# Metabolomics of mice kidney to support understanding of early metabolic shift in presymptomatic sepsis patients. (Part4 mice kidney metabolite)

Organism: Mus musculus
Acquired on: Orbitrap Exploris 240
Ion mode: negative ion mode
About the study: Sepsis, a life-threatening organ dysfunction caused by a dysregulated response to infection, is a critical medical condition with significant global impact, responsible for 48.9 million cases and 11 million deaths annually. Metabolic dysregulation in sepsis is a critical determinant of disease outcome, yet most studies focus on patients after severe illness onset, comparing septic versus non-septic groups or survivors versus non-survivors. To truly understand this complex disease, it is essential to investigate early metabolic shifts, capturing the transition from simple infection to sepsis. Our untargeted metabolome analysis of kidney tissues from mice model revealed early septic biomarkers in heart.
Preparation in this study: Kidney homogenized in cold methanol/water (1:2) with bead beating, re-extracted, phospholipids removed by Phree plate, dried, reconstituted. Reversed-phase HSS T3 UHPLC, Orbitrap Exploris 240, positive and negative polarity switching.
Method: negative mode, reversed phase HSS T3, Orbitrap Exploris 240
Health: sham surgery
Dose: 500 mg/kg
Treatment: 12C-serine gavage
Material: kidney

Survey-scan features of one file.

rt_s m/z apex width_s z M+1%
511 165.933 5.3e4 57 - -
511 285.853 5.2e4 16 - -
511 297.864 4.6e4 21 - -
511 253.919 1.4e5 65 - -
511 122.894 1.1e5 49 - -
511 193.857 8.3e4 42 - -
511 222.950 8.3e4 43 - -
511 484.789 7.7e4 62 - -
511 316.875 7.5e4 88 - -
511 146.935 6.2e4 45 - -
511 205.014 5.0e4 56 - -
511 220.896 4.8e4 35 - -
512 160.842 1.3e5 57 - -
512 443.083 5.4e4 7 - -
512 164.836 5.1e4 27 - -
512 163.978 5.1e4 40 - -
512 151.884 4.6e4 44 - -
513 365.140 1.9e5 7 - -
513 216.864 9.9e4 46 - -
513 433.128 7.3e4 7 - -
513 508.875 5.3e4 47 - -
513 248.904 2.8e5 59 - -
513 123.878 1.1e5 48 - -
513 524.849 1.0e5 53 - -
513 382.130 5.8e4 7 - -
513 511.071 5.0e4 7 - -
513 426.829 5.0e4 69 - -
514 123.902 2.0e5 57 - -
514 114.918 1.0e5 56 - -
514 242.887 9.0e4 43 - -
514 176.909 8.3e4 51 - -
514 686.752 6.3e4 70 - -
514 269.877 5.8e4 42 - -
514 436.132 4.6e4 58 - -
515 207.837 3.5e5 47 - -
515 192.993 2.9e5 59 - -
515 223.901 1.1e5 15 - -
515 132.923 5.4e4 7 - -
515 199.900 4.9e4 61 - -
515 252.916 1.7e5 56 - -
515 163.847 1.5e5 45 - -
515 161.850 1.4e5 45 - -
515 235.827 6.0e4 47 - -
516 119.908 3.6e5 26 - -
516 186.904 2.2e5 53 - -
516 199.851 6.5e4 47 - -
517 228.846 2.0e5 43 - -
517 279.905 2.0e5 49 - -
517 225.799 6.8e4 16 - -
517 233.155 6.6e4 4 - -
517 222.841 5.6e4 49 - -
517 205.883 5.2e4 24 - -
517 176.875 5.0e4 16 - -
517 213.915 3.7e5 60 - -
517 91.912 1.4e5 59 - -
517 219.951 7.9e4 4 - -
517 676.797 6.9e4 64 - -
517 466.817 5.8e4 60 - -
517 622.761 5.5e4 60 - -
517 297.827 4.7e4 58 - -
518 618.763 1.2e5 64 - -
518 233.861 9.0e4 47 - -
518 656.715 8.0e4 42 - -
518 165.844 5.6e4 36 - -
518 375.843 5.4e4 41 - -
518 143.914 4.7e4 20 - -
518 330.899 4.7e4 28 - -
519 452.923 5.7e4 71 - -
519 338.874 5.4e4 24 - -
519 178.911 4.7e4 52 - -
519 143.935 1.6e5 60 - -
519 247.902 9.0e4 42 - -
519 362.941 6.6e4 70 - -
519 526.850 4.9e4 59 - -
520 163.929 9.4e4 26 - -
520 488.828 8.9e4 67 - -
520 440.886 6.4e4 59 - -
520 260.916 6.0e4 72 - -
520 170.910 5.2e4 32 - -
521 313.238 2.4e5 3 1 27
521 219.951 1.0e5 6 - -
521 458.161 9.2e4 3 - -
521 191.860 7.7e4 53 - -
521 448.132 7.3e4 3 - -
521 511.793 6.9e4 30 - -
521 576.862 5.0e4 14 - -
522 302.912 5.6e4 55 - -
522 103.920 5.0e4 60 - -
522 212.882 4.5e4 7 - -
523 226.892 1.7e5 52 - -
523 283.856 6.6e4 35 - -
523 175.962 5.7e4 7 - -
523 136.902 5.6e4 55 - -
523 289.934 2.6e5 58 - -
523 158.908 1.9e5 60 - -
523 724.702 6.5e4 22 - -
524 388.874 1.2e5 63 - -
524 523.774 5.5e4 47 - -
524 207.976 5.2e4 51 - -
524 325.833 4.6e4 59 - -
525 534.804 9.9e4 52 - -
525 172.868 9.7e4 59 - -
525 592.836 8.1e4 49 - -
525 148.919 6.2e4 75 - -
525 219.952 7.6e4 4 - -
525 146.931 6.6e4 40 - -
526 130.937 1.8e5 68 - -
526 388.155 1.6e5 3 - -
526 147.947 8.2e4 69 - -
526 174.926 7.6e4 67 - -
526 174.951 7.0e4 3 - -
527 569.206 1.8e5 3 1 41
527 692.203 1.2e5 5 - -
527 171.947 9.6e4 9 - -
527 683.255 9.3e4 5 - -
527 300.920 9.0e4 13 - -
527 355.158 5.4e4 15 - -
527 553.211 1.5e5 5 - -
527 188.942 1.5e5 10 - -
527 197.963 1.2e5 16 - -
527 549.201 1.0e5 5 - -
527 84.991 7.7e4 7 - -
527 180.879 6.7e4 11 - -
527 611.155 6.6e4 5 - -
527 101.981 5.7e4 8 - -
527 186.114 4.9e4 9 - -
528 494.228 3.6e5 4 1 27
528 579.218 3.5e5 5 1 29
528 132.868 2.8e5 5 - -
528 134.865 2.4e5 5 - -
528 906.543 2.2e5 3 - -
528 203.087 1.9e5 3 - -
528 709.466 1.7e5 3 - -
528 265.148 1.7e5 4 - -
528 725.148 1.6e5 6 3 131
528 620.222 1.6e5 5 - -
528 527.275 1.5e5 5 - -
528 574.144 1.5e5 4 - -
528 110.976 1.4e5 4 - -
528 572.146 1.3e5 4 - -
528 560.182 1.1e5 5 - -
528 229.937 1.1e5 7 - -
528 509.236 1.1e5 4 - -
528 669.162 1.0e5 4 - -
528 633.226 9.5e4 5 - -
528 203.074 9.3e4 4 - -
528 353.200 9.2e4 3 - -
528 793.135 9.0e4 5 - -
528 185.947 8.6e4 7 - -
528 727.150 8.1e4 4 - -
528 248.922 8.1e4 5 - -
528 555.196 8.1e4 4 - -
528 178.904 4.6e4 12 - -
529 456.304 3.6e5 3 - -
529 421.226 3.5e5 4 - -
529 496.284 3.4e5 3 - -
529 913.585 3.1e5 4 1 56
529 565.239 2.7e5 4 1 27
529 523.289 2.6e5 3 - -
529 530.204 2.1e5 3 1 48
529 598.239 1.9e5 3 - -
529 737.497 1.8e5 3 - -
529 822.612 1.8e5 3 - -
529 945.521 1.7e5 3 - -
529 501.202 1.5e5 4 - -
529 561.232 1.3e5 4 - -
529 157.931 1.2e5 6 - -
529 936.517 1.1e5 3 - -
529 935.511 1.1e5 3 - -
529 944.517 1.1e5 3 - -
529 131.944 1.1e5 6 - -
529 390.906 1.1e5 7 - -
529 293.178 1.1e5 5 - -
529 313.165 1.1e5 5 - -
529 948.483 1.0e5 3 - -
529 569.305 9.7e4 4 - -
529 907.572 9.2e4 3 - -
529 136.863 8.7e4 7 - -
529 102.828 8.1e4 3 - -
529 442.166 7.6e4 4 - -
529 495.267 7.4e4 3 - -
529 152.978 7.0e4 7 - -
529 737.147 6.7e4 4 - -
529 298.157 5.3e4 5 - -
529 128.950 5.2e4 7 - -
529 803.091 4.9e4 4 - -
529 657.161 3.4e5 5 1 43
529 693.210 2.8e5 5 1 30
529 118.993 2.3e5 8 - -
529 624.215 2.2e5 5 - -
529 609.251 2.1e5 5 1 30
529 403.953 1.9e5 6 1 20
529 455.187 1.8e5 5 - -
529 703.166 1.7e5 4 - -
529 647.206 1.6e5 5 - -
529 469.264 1.6e5 5 - -
529 761.197 1.2e5 5 - -
529 376.891 1.2e5 7 - -
529 615.194 9.5e4 5 - -
529 677.238 9.0e4 5 - -
529 715.199 8.2e4 5 - -
529 726.150 6.7e4 4 - -
529 647.132 6.4e4 4 - -
529 175.942 6.2e4 12 - -
530 102.949 3.3e5 394 - -
530 547.204 3.1e5 6 - -
530 615.268 2.4e5 6 - -
530 394.152 2.4e5 3 - -
530 559.176 2.3e5 4 - -
530 445.149 2.0e5 3 - -
530 393.250 1.6e5 2 - -
530 112.988 8.7e4 6 - -
530 217.952 8.5e4 8 - -
530 544.203 6.6e4 6 - -
530 98.907 4.8e4 58 - -
530 548.195 2.6e5 3 - -
530 255.929 1.5e5 9 - -
531 119.908 3.2e5 7 - -
531 446.162 1.4e5 3 - -
531 436.132 1.4e5 3 - -
531 300.067 1.3e5 2 - -
532 133.906 1.1e5 3 - -
532 496.790 5.5e4 16 - -
536 379.156 3.3e5 6 1 24
536 447.144 1.2e5 6 1 21
536 530.024 9.4e4 3 - -
536 457.099 9.3e4 6 - -
536 396.146 8.5e4 7 - -
536 525.087 7.9e4 7 - -
536 511.962 7.3e4 3 - -
536 513.960 6.9e4 3 - -
536 358.841 5.5e4 8 - -
536 576.862 4.5e4 16 - -
536 200.859 2.2e5 4 - -
536 228.846 1.9e5 12 - -
536 183.856 1.8e5 13 - -
536 544.997 1.7e5 3 1 48
536 223.901 1.0e5 23 - -
536 600.007 9.5e4 3 - -
536 201.867 9.4e4 12 - -
536 593.074 6.4e4 5 - -
536 515.131 6.2e4 5 - -
536 215.934 5.1e4 24 - -
536 227.796 4.9e4 9 - -
536 116.921 4.6e4 8 - -
537 283.856 6.3e4 18 - -
538 661.062 5.7e4 5 - -
538 297.827 4.9e4 14 - -
538 178.911 4.7e4 20 - -
540 747.691 4.6e4 101 - -
541 302.912 5.2e4 11 - -
542 421.188 6.3e4 4 - -
542 92.920 5.0e4 47 - -
543 408.101 2.0e5 3 1 20
543 418.130 1.4e5 3 - -
543 398.072 1.2e5 3 - -
543 400.069 6.0e4 3 - -
544 219.845 5.5e4 84 - -
544 455.188 5.0e4 11 - -
544 302.874 4.9e4 15 - -
544 480.140 4.8e4 4 - -
544 459.139 2.4e5 4 1 24
544 482.138 1.1e5 5 - -
544 550.125 7.3e4 4 - -
544 434.137 6.2e4 3 - -
545 495.115 2.8e5 5 1 20
545 514.148 1.5e5 5 - -
545 383.220 6.3e4 4 - -
545 508.085 5.3e4 3 - -
545 510.083 5.1e4 3 - -
548 522.192 7.9e4 4 - -
548 443.332 2.9e5 4 1 31
548 532.220 1.5e5 4 1 36
548 542.249 1.4e5 4 1 31
548 293.179 5.2e4 14 - -
550 489.214 2.0e5 3 - -
550 557.202 1.3e5 3 - -
550 506.204 1.0e5 3 - -
550 544.819 4.9e4 29 - -
550 567.156 4.9e4 3 - -
551 406.121 4.9e4 7 - -
552 219.951 1.1e5 58 - -
552 416.150 4.6e4 9 - -
553 271.228 5.3e4 7 - -
553 622.761 4.8e4 31 - -
554 271.893 4.9e4 72 - -
555 510.133 8.2e4 5 - -
555 452.923 5.5e4 30 - -
555 408.101 3.6e5 4 1 18
555 418.129 1.3e5 3 - -
555 421.078 1.3e5 4 - -
555 520.162 9.2e4 5 - -
555 436.045 5.1e4 3 - -
555 533.139 4.8e4 3 - -
556 373.204 1.3e5 4 - -
556 709.991 1.1e5 4 - -
556 480.103 8.1e4 3 - -
556 430.130 6.2e4 3 - -
556 431.107 6.2e4 3 - -
556 423.075 6.0e4 3 - -
556 699.962 6.0e4 3 - -
556 470.074 5.4e4 3 - -
558 250.145 9.2e4 3 - -
559 371.291 7.2e4 3 - -
561 312.836 9.9e4 3 - -
561 201.859 5.9e4 5 - -
561 229.862 5.4e4 10 - -
561 116.921 4.8e4 11 - -
561 355.158 4.7e4 9 - -
564 378.157 6.2e4 3 - -
564 361.167 6.1e4 3 - -
564 175.961 5.2e4 10 - -
564 486.161 4.8e4 9 - -
565 492.195 3.4e5 9 1 27
565 529.305 2.9e5 3 1 23
565 544.268 1.0e5 4 1 52
565 539.102 9.4e4 7 - -
565 607.090 8.4e4 4 - -
565 794.085 6.7e4 10 - -
565 164.836 5.4e4 119 - -
565 393.172 3.3e5 7 1 19
565 502.224 1.6e5 8 1 33
565 461.159 1.3e5 8 - -
565 223.902 1.1e5 44 - -
565 471.115 1.0e5 6 - -
565 410.162 9.9e4 5 - -
565 518.143 6.9e4 9 - -
565 675.078 6.0e4 6 - -
565 564.197 5.5e4 11 - -
565 529.147 5.5e4 8 - -
565 297.925 5.2e4 31 - -
565 554.168 4.9e4 11 - -
565 560.182 4.6e4 9 - -
566 505.172 1.5e5 9 1 37
566 209.923 9.0e4 9 - -
566 520.140 7.9e4 6 - -
567 686.752 7.0e4 36 - -
567 515.201 8.0e4 9 - -
567 485.166 6.1e4 9 - -
567 312.851 4.9e4 20 - -
567 457.298 4.8e4 11 - -
568 573.332 1.9e5 3 - -
568 410.812 5.2e4 38 - -
568 212.921 4.8e4 21 - -
571 582.881 4.6e4 63 - -
571 617.358 1.4e5 3 - -
572 666.060 5.4e4 14 - -
574 661.384 6.7e4 3 - -
582 115.903 5.2e4 68 - -
582 425.170 4.9e4 53 - -
582 230.869 4.8e4 11 - -
586 157.863 5.1e4 69 - -
592 115.921 3.4e5 56 - -
592 116.929 2.7e5 153 - -
594 223.901 9.4e4 11 - -
594 554.719 4.6e4 69 - -
598 219.951 1.1e5 17 - -
600 596.010 2.8e5 3 1 45
600 407.187 1.3e5 7 - -
600 619.016 5.9e4 3 - -
600 205.014 4.8e4 65 - -
600 162.934 4.6e4 24 - -
600 380.922 5.0e4 117 - -
601 524.278 6.1e4 3 - -
602 588.331 3.5e5 4 1 33
602 102.932 1.3e5 9 - -
602 227.796 6.8e4 17 - -
602 413.195 6.3e4 20 - -
602 230.869 5.1e4 7 - -
602 553.118 4.9e4 10 - -
603 341.076 1.6e5 4 - -
603 299.096 1.0e5 3 - -
603 318.070 9.0e4 3 - -
603 390.098 7.0e4 3 - -
604 500.279 1.8e5 5 1 23
604 330.899 4.7e4 72 - -
606 622.761 4.9e4 14 - -
609 256.868 5.1e4 57 - -
611 199.851 9.4e4 9 - -
612 222.950 8.9e4 100 - -
613 219.951 1.0e5 19 - -
613 212.921 4.6e4 40 - -
613 133.907 1.8e5 246 - -
614 381.232 3.0e5 5 1 21
614 223.901 1.2e5 24 - -
617 468.816 4.7e4 25 - -
617 92.920 4.6e4 69 - -
619 527.807 4.9e4 19 - -
619 688.752 5.4e4 128 - -
623 610.809 4.5e4 105 - -
623 271.893 5.4e4 257 - -
623 657.750 4.8e4 6 - -
624 223.901 1.0e5 15 - -
625 524.775 4.8e4 46 - -
625 425.170 4.6e4 17 - -
626 425.258 1.5e5 5 1 25
627 219.951 9.3e4 8 - -
627 598.854 4.7e4 251 - -
628 393.894 4.6e4 123 - -
628 257.919 4.6e4 94 - -
